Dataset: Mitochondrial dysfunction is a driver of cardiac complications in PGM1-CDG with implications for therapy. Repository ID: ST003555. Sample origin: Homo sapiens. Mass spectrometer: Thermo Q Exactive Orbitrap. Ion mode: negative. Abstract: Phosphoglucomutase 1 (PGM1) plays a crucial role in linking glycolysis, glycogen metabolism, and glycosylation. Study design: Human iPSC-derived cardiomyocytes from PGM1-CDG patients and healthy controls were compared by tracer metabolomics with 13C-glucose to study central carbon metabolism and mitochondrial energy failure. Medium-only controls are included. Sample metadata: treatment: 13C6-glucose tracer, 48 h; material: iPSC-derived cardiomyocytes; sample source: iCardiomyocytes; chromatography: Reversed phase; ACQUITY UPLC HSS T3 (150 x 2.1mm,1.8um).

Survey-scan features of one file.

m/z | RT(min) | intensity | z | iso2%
200.129 | 20.29 | 3.4e6 | 1 | -
147.030 | 20.29 | 1.6e6 | - | -
116.921 | 20.30 | 4.9e6 | - | -
94.030 | 20.30 | 2.4e6 | 1 | -
214.108 | 20.30 | 1.8e6 | 1 | -
337.285 | 20.30 | 5.8e5 | - | -
110.976 | 20.31 | 5.8e5 | - | -
488.982 | 20.31 | 5.5e5 | - | -
159.103 | 20.32 | 8.7e6 | - | -
270.134 | 20.32 | 5.9e5 | - | -
482.961 | 20.34 | 3.8e6 | 1 | 6
147.030 | 20.35 | 1.6e6 | - | -
142.095 | 20.36 | 2.0e6 | - | -
182.119 | 20.36 | 1.1e6 | - | -
489.985 | 20.36 | 5.8e5 | 1 | -
487.978 | 20.36 | 1.9e6 | - | -
270.087 | 20.36 | 5.2e5 | - | -
158.119 | 20.40 | 5.3e6 | - | -
132.923 | 20.40 | 4.2e6 | - | -
202.108 | 20.41 | 2.6e6 | - | -
147.030 | 20.42 | 1.6e6 | - | -
256.228 | 20.44 | 1.6e6 | 1 | -
240.124 | 20.44 | 8.1e5 | 1 | -
298.238 | 20.44 | 5.7e5 | - | -
267.962 | 20.45 | 5.2e5 | - | -
147.030 | 20.47 | 1.6e6 | - | -
130.944 | 20.50 | 1.6e7 | - | -
119.035 | 20.50 | 5.6e6 | - | -
200.093 | 20.50 | 4.5e5 | - | -
158.119 | 20.51 | 5.3e6 | - | -
250.108 | 20.51 | 5.8e5 | - | -
212.075 | 20.52 | 1.3e7 | - | -
159.103 | 20.55 | 1.3e7 | - | -
103.040 | 20.57 | 6.5e6 | - | -
101.024 | 20.57 | 5.5e6 | - | -
214.181 | 20.57 | 2.6e6 | - | -
168.067 | 20.57 | 8.4e5 | - | -
240.124 | 20.57 | 6.8e5 | - | -
144.103 | 20.58 | 1.1e6 | - | -
87.046 | 20.60 | 4.6e5 | - | -
290.197 | 20.62 | 4.7e5 | - | -
96.960 | 20.64 | 9.9e5 | - | -
399.322 | 20.67 | 1.4e6 | 1 | -
595.943 | 20.72 | 4.5e5 | - | -
590.927 | 20.73 | 4.7e5 | - | -
133.014 | 20.74 | 3.9e6 | - | -
159.099 | 20.74 | 6.6e5 | - | -
532.988 | 20.76 | 1.2e6 | 1 | -
147.030 | 20.77 | 1.8e6 | - | -
130.944 | 20.78 | 1.1e7 | - | -
512.009 | 20.78 | 3.6e6 | 1 | -
510.002 | 20.78 | 2.1e6 | - | -
212.075 | 20.79 | 1.3e7 | - | -
145.014 | 20.79 | 3.2e6 | - | -
193.026 | 20.79 | 7.4e5 | - | -
160.106 | 20.80 | 1.3e7 | - | -
191.020 | 20.80 | 2.6e6 | - | -
508.999 | 20.80 | 1.1e6 | - | -
527.971 | 20.81 | 1.4e6 | - | -
159.106 | 20.82 | 1.1e6 | - | -
147.030 | 20.83 | 1.5e6 | - | -
141.017 | 20.84 | 1.2e7 | - | -
244.939 | 20.84 | 5.2e5 | - | -
287.197 | 20.84 | 4.4e5 | - | -
212.075 | 20.85 | 1.4e7 | - | -
115.040 | 20.85 | 4.6e6 | - | -
241.106 | 20.85 | 1.2e6 | 1 | -
197.118 | 20.86 | 4.7e5 | - | -
499.412 | 20.87 | 5.6e5 | - | -
369.176 | 20.88 | 4.8e5 | - | -
319.212 | 20.90 | 2.1e6 | - | -
130.944 | 20.92 | 1.0e7 | - | -
119.035 | 20.92 | 5.0e6 | - | -
133.014 | 20.92 | 3.7e6 | - | -
160.106 | 20.92 | 1.4e7 | - | -
159.106 | 20.92 | 1.0e6 | - | -
175.061 | 20.92 | 7.1e5 | - | -
242.140 | 20.97 | 2.0e6 | 1 | -
141.017 | 21.00 | 1.3e7 | - | -
142.124 | 21.00 | 8.4e6 | 1 | -
186.114 | 21.00 | 5.1e6 | 1 | -
130.944 | 21.01 | 9.9e6 | - | -
200.859 | 21.01 | 5.7e5 | - | -
212.075 | 21.03 | 1.3e7 | - | -
159.107 | 21.07 | 5.0e5 | - | -
141.017 | 21.08 | 1.3e7 | - | -
99.009 | 21.08 | 4.7e5 | - | -
212.075 | 21.11 | 1.4e7 | - | -
141.017 | 21.14 | 1.3e7 | - | -
184.098 | 21.15 | 4.2e6 | 1 | -
212.075 | 21.17 | 1.3e7 | - | -
130.944 | 21.25 | 1.1e7 | - | -
115.076 | 21.25 | 1.4e6 | 1 | -
87.046 | 21.27 | 5.3e5 | - | -
464.105 | 21.29 | 1.2e6 | - | -
212.075 | 21.30 | 1.5e7 | - | -
116.929 | 21.35 | 8.5e6 | - | -
286.238 | 21.35 | 3.5e6 | 1 | -
157.087 | 21.37 | 1.1e7 | - | -
157.087 | 21.41 | 1.3e7 | - | -
212.165 | 21.44 | 1.3e6 | - | -
113.097 | 21.45 | 3.7e6 | 1 | -
143.071 | 21.45 | 2.4e6 | 1 | -
157.087 | 21.47 | 1.6e7 | 1 | -
239.090 | 21.47 | 6.3e5 | - | -
326.196 | 21.49 | 6.7e5 | - | -
207.012 | 21.53 | 5.8e5 | - | -
99.009 | 21.53 | 4.9e5 | - | -
130.087 | 21.54 | 5.6e5 | - | -
147.030 | 21.55 | 5.4e5 | - | -
244.155 | 21.56 | 1.5e7 | 1 | 1
214.108 | 21.56 | 1.1e6 | - | -
201.113 | 21.56 | 7.2e5 | - | -
129.056 | 21.60 | 3.2e6 | - | -
147.030 | 21.60 | 5.6e5 | - | -
130.944 | 21.63 | 1.4e7 | - | -
116.929 | 21.66 | 1.1e7 | - | -
147.030 | 21.66 | 5.6e5 | - | -
252.124 | 21.66 | 5.5e5 | - | -
210.150 | 21.71 | 1.4e7 | 1 | -
173.082 | 21.72 | 4.9e6 | 1 | -
116.929 | 21.73 | 1.0e7 | - | -
99.009 | 21.73 | 5.0e5 | - | -
216.124 | 21.74 | 1.8e6 | 1 | -
204.124 | 21.75 | 5.5e5 | - | -
286.165 | 21.76 | 1.8e6 | 1 | -
271.155 | 21.77 | 1.1e6 | - | -
116.929 | 21.80 | 1.1e7 | - | -
184.098 | 21.80 | 8.9e6 | 1 | -
171.103 | 21.80 | 5.1e6 | 1 | -
218.140 | 21.81 | 7.3e6 | 1 | -
198.150 | 21.81 | 1.2e6 | - | -
147.030 | 21.81 | 6.4e5 | - | -
200.129 | 21.86 | 2.5e6 | - | -
240.070 | 21.88 | 7.4e5 | - | -
294.132 | 21.90 | 9.0e5 | - | -
128.108 | 21.91 | 3.0e6 | - | -
422.203 | 21.92 | 4.9e5 | - | -
168.103 | 21.94 | 6.0e5 | - | -
130.944 | 21.95 | 1.6e7 | - | -
441.297 | 21.95 | 1.9e6 | 1 | -
192.139 | 21.95 | 7.8e5 | - | -
226.108 | 21.95 | 5.9e5 | - | -
198.113 | 21.97 | 2.1e6 | - | -
316.176 | 21.99 | 7.0e5 | - | -
256.119 | 21.99 | 6.2e5 | - | -
230.140 | 21.99 | 5.0e5 | - | -
317.207 | 22.00 | 9.9e5 | 1 | -
388.270 | 22.00 | 8.4e5 | 1 | -
274.166 | 22.02 | 2.5e6 | 1 | -
264.137 | 22.02 | 9.6e5 | - | -
147.020 | 22.02 | 8.1e5 | - | -
212.075 | 22.03 | 1.5e7 | - | -
573.116 | 22.05 | 2.5e6 | 1 | 12
147.030 | 22.05 | 7.2e5 | - | -
209.118 | 22.07 | 6.9e5 | - | -
342.227 | 22.09 | 2.2e6 | 1 | -
282.207 | 22.10 | 7.8e5 | - | -
224.165 | 22.12 | 4.6e5 | - | -
223.145 | 22.13 | 1.3e6 | - | -
212.075 | 22.19 | 1.5e7 | - | -
240.124 | 22.19 | 3.5e6 | 1 | -
325.249 | 22.19 | 1.4e6 | 1 | -
232.155 | 22.20 | 7.3e5 | - | -
158.119 | 22.21 | 6.7e6 | - | -
199.098 | 22.21 | 7.0e5 | - | -
272.186 | 22.23 | 1.4e7 | 1 | -
154.124 | 22.23 | 6.1e5 | - | -
212.165 | 22.24 | 3.1e6 | 1 | -
174.114 | 22.24 | 2.9e6 | 1 | -
185.082 | 22.24 | 2.2e6 | 1 | -
258.171 | 22.24 | 9.0e5 | 1 | -
287.242 | 22.25 | 8.0e5 | - | -
130.944 | 22.27 | 1.5e7 | - | -
268.119 | 22.27 | 2.1e6 | 1 | -
196.061 | 22.27 | 8.4e5 | - | -
100.077 | 22.27 | 6.8e5 | - | -
286.238 | 22.28 | 4.8e6 | - | -
513.428 | 22.29 | 8.6e5 | - | -
314.233 | 22.29 | 5.9e5 | - | -
207.150 | 22.31 | 4.4e5 | - | -
227.176 | 22.32 | 1.9e6 | - | -
154.087 | 22.34 | 3.6e6 | 1 | -
529.423 | 22.35 | 5.3e5 | 1 | -
382.257 | 22.36 | 4.6e5 | - | -
142.087 | 22.38 | 2.4e6 | - | -
168.989 | 22.38 | 1.6e6 | - | -
130.944 | 22.39 | 1.5e7 | - | -
119.035 | 22.39 | 4.8e6 | - | -
125.061 | 22.39 | 2.6e6 | - | -
231.171 | 22.39 | 9.9e5 | - | -
212.979 | 22.39 | 8.0e5 | - | -
353.280 | 22.39 | 6.5e5 | - | -
224.129 | 22.40 | 1.9e6 | - | -
307.111 | 22.40 | 1.5e6 | - | -
510.329 | 22.41 | 6.0e5 | - | -
201.124 | 22.43 | 1.3e6 | 1 | -
352.157 | 22.47 | 9.2e5 | - | -
274.129 | 22.49 | 6.0e5 | - | -
130.944 | 22.50 | 1.5e7 | - | -
147.030 | 22.53 | 5.7e5 | - | -
314.269 | 22.55 | 1.1e6 | 1 | -
237.161 | 22.56 | 1.1e6 | 1 | -
182.082 | 22.57 | 4.9e5 | - | -
213.124 | 22.58 | 1.0e6 | 1 | -
254.085 | 22.58 | 9.6e5 | - | -
274.202 | 22.65 | 2.2e6 | 1 | -
256.119 | 22.65 | 9.8e5 | 1 | -
130.944 | 22.66 | 1.6e7 | - | -
209.166 | 22.69 | 1.4e7 | - | -
210.169 | 22.72 | 1.9e6 | - | -
270.243 | 22.74 | 7.1e6 | 1 | -
260.150 | 22.74 | 7.1e6 | - | -
229.164 | 22.74 | 1.4e6 | - | -
242.176 | 22.74 | 6.2e5 | - | -
269.187 | 22.74 | 4.6e5 | - | -
147.030 | 22.75 | 4.6e5 | - | -
209.130 | 22.75 | 5.4e5 | - | -
131.035 | 22.76 | 1.6e6 | - | -
278.176 | 22.76 | 5.0e5 | - | -
228.160 | 22.77 | 1.0e7 | - | -
185.129 | 22.77 | 1.9e6 | 1 | -
261.153 | 22.77 | 8.5e5 | - | -
224.165 | 22.77 | 8.1e5 | 1 | -
284.186 | 22.81 | 3.3e6 | 1 | -
284.223 | 22.83 | 7.8e6 | 1 | -
183.103 | 22.83 | 2.6e6 | 1 | -
302.160 | 22.89 | 1.6e6 | 1 | -
278.116 | 22.89 | 9.8e5 | - | -
330.155 | 22.89 | 6.0e5 | - | -
356.207 | 22.90 | 1.5e6 | - | -
214.145 | 22.91 | 1.2e7 | 1 | -
242.140 | 22.91 | 7.6e6 | 1 | -
210.077 | 22.91 | 2.1e6 | 1 | 6
113.061 | 22.91 | 1.2e6 | - | -
164.108 | 22.91 | 8.0e5 | - | -
153.056 | 22.92 | 1.0e6 | - | -
258.134 | 22.94 | 2.7e6 | 1 | -
230.176 | 22.94 | 6.2e5 | - | -
73.030 | 22.96 | 2.5e6 | - | -
343.259 | 22.97 | 1.7e6 | - | -
285.254 | 22.97 | 6.2e5 | - | -
365.117 | 22.98 | 6.1e5 | - | -
288.145 | 22.98 | 4.6e5 | - | -
441.333 | 22.98 | 4.6e5 | - | -
307.111 | 22.99 | 8.9e6 | 1 | 5
351.101 | 22.99 | 1.4e6 | 1 | -
229.134 | 22.99 | 6.3e5 | - | -
471.271 | 22.99 | 5.9e5 | - | -
373.083 | 22.99 | 4.7e5 | - | -
130.944 | 23.00 | 1.5e7 | - | -
147.030 | 23.00 | 5.5e5 | - | -
156.139 | 23.01 | 9.0e5 | - | -
212.124 | 23.02 | 9.3e5 | - | -
287.197 | 23.02 | 8.0e5 | - | -
509.324 | 23.02 | 4.5e5 | - | -
427.318 | 23.03 | 6.2e5 | - | -
422.302 | 23.03 | 5.1e5 | 1 | -
455.276 | 23.04 | 3.7e6 | 1 | -
447.247 | 23.04 | 9.2e5 | 1 | -
371.254 | 23.04 | 7.1e5 | 1 | -
376.135 | 23.05 | 5.4e5 | - | -
372.238 | 23.05 | 4.5e5 | - | -
399.322 | 23.06 | 1.2e7 | 1 | -
425.265 | 23.06 | 7.8e6 | 1 | -
294.132 | 23.06 | 4.5e6 | 1 | -
552.438 | 23.06 | 3.5e6 | 1 | 5
422.203 | 23.06 | 2.2e6 | 1 | -
441.297 | 23.06 | 1.6e6 | - | -
512.343 | 23.06 | 6.3e5 | - | -
441.260 | 23.06 | 5.7e5 | - | -
566.418 | 23.07 | 5.3e5 | 1 | -
73.030 | 23.08 | 1.3e7 | 1 | -
116.929 | 23.08 | 1.3e7 | - | -
157.106 | 23.08 | 1.2e6 | - | -
385.306 | 23.08 | 1.1e6 | - | -
168.139 | 23.08 | 6.7e5 | - | -
213.126 | 23.08 | 5.2e5 | - | -
339.301 | 23.09 | 2.8e6 | 1 | -
511.339 | 23.09 | 2.0e6 | - | -
457.292 | 23.09 | 4.8e5 | 1 | -
425.302 | 23.09 | 4.6e5 | - | -
375.278 | 23.10 | 6.0e5 | - | -
499.302 | 23.10 | 4.9e5 | - | -
433.017 | 23.12 | 1.3e6 | 1 | -
667.190 | 23.12 | 1.3e6 | 1 | -
546.228 | 23.12 | 1.1e6 | 1 | -
192.049 | 23.13 | 1.1e7 | 1 | 4
415.094 | 23.13 | 8.3e5 | - | -
689.172 | 23.13 | 4.6e5 | 1 | -
289.101 | 23.14 | 2.1e6 | - | -
147.030 | 23.14 | 6.2e5 | - | -
127.076 | 23.15 | 8.6e6 | 1 | -
240.124 | 23.15 | 2.1e6 | - | -
285.181 | 23.15 | 9.5e5 | - | -
165.056 | 23.15 | 4.8e5 | - | -
464.105 | 23.18 | 5.6e5 | - | -
128.108 | 23.19 | 1.2e7 | - | -
286.129 | 23.19 | 4.8e5 | - | -
220.134 | 23.20 | 6.2e5 | - | -
353.280 | 23.21 | 9.3e6 | 1 | 2
238.145 | 23.21 | 3.4e6 | - | -
227.142 | 23.21 | 1.4e6 | - | -
209.106 | 23.21 | 1.1e6 | - | -
353.048 | 23.22 | 7.4e6 | 1 | 4
439.281 | 23.23 | 5.7e6 | 1 | -
497.323 | 23.24 | 7.1e5 | 1 | -
560.244 | 23.24 | 6.5e5 | - | -
226.180 | 23.24 | 5.5e5 | - | -
226.134 | 23.24 | 5.0e5 | - | -
116.929 | 23.24 | 1.1e7 | - | -
201.113 | 23.24 | 2.5e6 | 1 | -
566.454 | 23.24 | 2.4e6 | 1 | 7
298.165 | 23.24 | 1.6e6 | 1 | -
461.263 | 23.24 | 7.7e5 | 1 | -
456.316 | 23.24 | 5.6e5 | - | -
239.148 | 23.24 | 5.3e5 | - | -
227.142 | 23.25 | 2.0e6 | 1 | 23
469.292 | 23.25 | 1.9e6 | 1 | -
322.132 | 23.25 | 1.1e6 | - | -
580.434 | 23.25 | 1.1e6 | 1 | -
354.064 | 23.25 | 6.3e5 | - | -
328.248 | 23.26 | 9.8e5 | 1 | -
439.317 | 23.26 | 9.0e5 | - | -
465.297 | 23.26 | 8.2e5 | 1 | -
386.254 | 23.26 | 7.3e5 | - | -
97.030 | 23.26 | 4.8e5 | - | -
436.219 | 23.27 | 3.9e6 | - | -
385.270 | 23.27 | 2.3e6 | - | -
475.279 | 23.27 | 2.1e6 | 1 | -
513.319 | 23.28 | 5.6e5 | - | -
326.069 | 23.28 | 4.9e5 | - | -
308.147 | 23.29 | 7.5e6 | 1 | -
226.151 | 23.29 | 3.0e6 | 1 | 92
390.150 | 23.29 | 7.3e5 | - | -
226.155 | 23.29 | 6.6e5 | - | -
132.923 | 23.30 | 4.7e6 | - | -
192.139 | 23.30 | 1.0e6 | - | -
507.344 | 23.30 | 5.8e5 | - | -
388.270 | 23.30 | 5.5e5 | - | -
226.131 | 23.30 | 5.4e5 | - | -
270.243 | 23.31 | 6.6e6 | 1 | -
227.142 | 23.31 | 1.8e6 | - | -
386.273 | 23.31 | 4.9e5 | - | -
270.134 | 23.32 | 2.5e6 | 1 | -
282.134 | 23.32 | 1.1e6 | 1 | -
210.114 | 23.32 | 6.7e5 | - | -
244.119 | 23.32 | 6.4e5 | - | -
525.355 | 23.33 | 2.5e6 | 1 | -
481.292 | 23.33 | 2.4e6 | 1 | -
437.222 | 23.33 | 6.2e5 | - | -
142.124 | 23.34 | 2.4e6 | - | -
527.407 | 23.34 | 5.9e5 | 1 | -
468.344 | 23.35 | 4.5e5 | - | -
222.150 | 23.36 | 2.0e6 | 1 | -
438.286 | 23.36 | 6.4e5 | - | -
271.155 | 23.37 | 2.1e6 | - | -
313.213 | 23.37 | 2.0e6 | - | -
300.145 | 23.37 | 6.2e5 | - | -
224.093 | 23.37 | 4.5e5 | - | -
180.103 | 23.38 | 6.3e5 | - | -
164.084 | 23.39 | 5.6e5 | - | -
528.329 | 23.40 | 6.6e5 | - | -
226.151 | 23.41 | 1.8e6 | - | -
314.197 | 23.42 | 1.4e6 | 1 | -
338.269 | 23.43 | 5.4e5 | - | -
229.164 | 23.46 | 9.0e5 | - | -
450.297 | 23.46 | 6.4e5 | - | -
147.030 | 23.46 | 4.7e5 | - | -
223.145 | 23.48 | 5.3e6 | 1 | -
301.213 | 23.48 | 1.7e6 | - | -
509.360 | 23.50 | 7.6e5 | - | -
212.137 | 23.51 | 3.0e6 | - | -
282.207 | 23.52 | 4.1e6 | 1 | -
379.296 | 23.52 | 2.0e6 | 1 | -
185.118 | 23.53 | 4.5e5 | - | -
252.160 | 23.54 | 1.4e6 | - | -
215.129 | 23.55 | 1.6e6 | 1 | -
130.944 | 23.56 | 1.5e7 | - | -
139.076 | 23.56 | 7.0e6 | 1 | -
85.030 | 23.56 | 1.3e6 | - | -
241.192 | 23.56 | 9.3e5 | - | -
264.197 | 23.57 | 6.8e5 | - | -
196.098 | 23.60 | 2.7e6 | - | -
253.155 | 23.60 | 2.4e6 | 1 | -
314.160 | 23.60 | 1.2e6 | - | -
127.113 | 23.60 | 1.1e6 | - | -
355.259 | 23.60 | 8.8e5 | 1 | -
221.129 | 23.60 | 5.6e5 | - | -
342.227 | 23.62 | 3.0e6 | 1 | -
230.140 | 23.63 | 7.5e5 | - | -
130.944 | 23.66 | 1.6e7 | - | -
283.239 | 23.66 | 1.5e6 | 1 | -
206.119 | 23.66 | 1.4e6 | 1 | -
510.392 | 23.66 | 8.8e5 | - | -
319.215 | 23.66 | 5.9e5 | - | -
199.098 | 23.66 | 5.5e5 | - | -
383.254 | 23.67 | 4.8e5 | - | -
329.207 | 23.69 | 7.3e5 | - | -
523.339 | 23.69 | 5.6e5 | - | -
